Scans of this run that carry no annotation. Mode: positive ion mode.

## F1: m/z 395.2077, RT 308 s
1. 105.0325|202
2. 125.0930|90
3. 129.0502|97
4. 177.0897|999
5. 178.0915|93
6. 179.0944|78
7. 201.1068|88
8. 273.1654|74
9. 300.2906|78
10. 386.1862|69

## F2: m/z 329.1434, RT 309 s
1. 109.1001|193
2. 135.1147|302
3. 149.0578|262
4. 153.1276|145
5. 191.1788|706
6. 209.1912|145
7. 268.2609|223
8. 275.0802|170
9. 297.2407|170
10. 329.1410|999

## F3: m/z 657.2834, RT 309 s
1. 111.0419|120
2. 227.1287|98
3. 257.0638|345
4. 259.0804|110
5. 275.0790|161
6. 276.0839|120
7. 437.1886|143
8. 457.1753|100
9. 655.3220|243
10. 657.2830|999

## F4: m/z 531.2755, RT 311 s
1. 107.0835|86
2. 119.0848|999
3. 133.0636|189
4. 263.1297|154
5. 279.1133|100
6. 397.1930|173
7. 401.2141|105
8. 479.3287|89
9. 498.3411|89
10. 531.2739|375

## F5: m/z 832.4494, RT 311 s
1. 119.0842|728
2. 135.0788|330
3. 201.1104|296
4. 401.2166|658
5. 415.2096|999
6. 416.2116|370
7. 417.1880|244
8. 418.2406|458
9. 423.1975|635
10. 432.2375|259

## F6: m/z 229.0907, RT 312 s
1. 109.1009|79
2. 121.1078|85
3. 123.9157|82
4. 138.9887|90
5. 149.0589|90
6. 197.0133|120
7. 205.0715|77
8. 211.0950|96
9. 220.0823|192
10. 229.0884|999

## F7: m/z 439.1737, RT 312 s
1. 105.0361|52
2. 107.0876|58
3. 127.0760|58
4. 146.1038|84
5. 251.0553|58
6. 275.0790|56
7. 303.2289|67
8. 317.1218|56
9. 430.2229|61
10. 439.1690|999

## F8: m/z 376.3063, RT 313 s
1. 105.0329|547
2. 123.0423|92
3. 135.1157|128
4. 151.0956|99
5. 153.1256|98
6. 177.0901|999
7. 178.0956|96
8. 183.1026|86
9. 191.1781|245
10. 255.1579|103

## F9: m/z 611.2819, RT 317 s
1. 177.0903|223
2. 257.0671|105
3. 275.0789|123
4. 343.0814|114
5. 361.0939|154
6. 363.1058|121
7. 379.1065|130
8. 414.1792|999
9. 414.6806|526
10. 415.1821|219

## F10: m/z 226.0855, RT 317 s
1. 96.0904|111
2. 105.0323|317
3. 167.0009|164
4. 185.0154|179
5. 197.0124|233
6. 209.1500|160
7. 211.0921|156
8. 217.0784|172
9. 224.1966|153
10. 226.0843|999

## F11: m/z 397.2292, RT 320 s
1. 105.0316|253
2. 111.0414|41
3. 177.0898|999
4. 178.0923|100
5. 195.0976|41
6. 201.1106|141
7. 273.1695|130
8. 274.1728|40
9. 377.1919|62

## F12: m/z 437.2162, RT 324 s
1. 105.0315|12
2. 225.1688|5
3. 334.0933|11
4. 417.2466|9
5. 419.2397|6
6. 437.2133|999

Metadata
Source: Homo sapiens
Mass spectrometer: maXis
Study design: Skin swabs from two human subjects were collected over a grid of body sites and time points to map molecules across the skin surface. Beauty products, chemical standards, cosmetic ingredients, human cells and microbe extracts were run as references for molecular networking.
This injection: material: skin swab
Data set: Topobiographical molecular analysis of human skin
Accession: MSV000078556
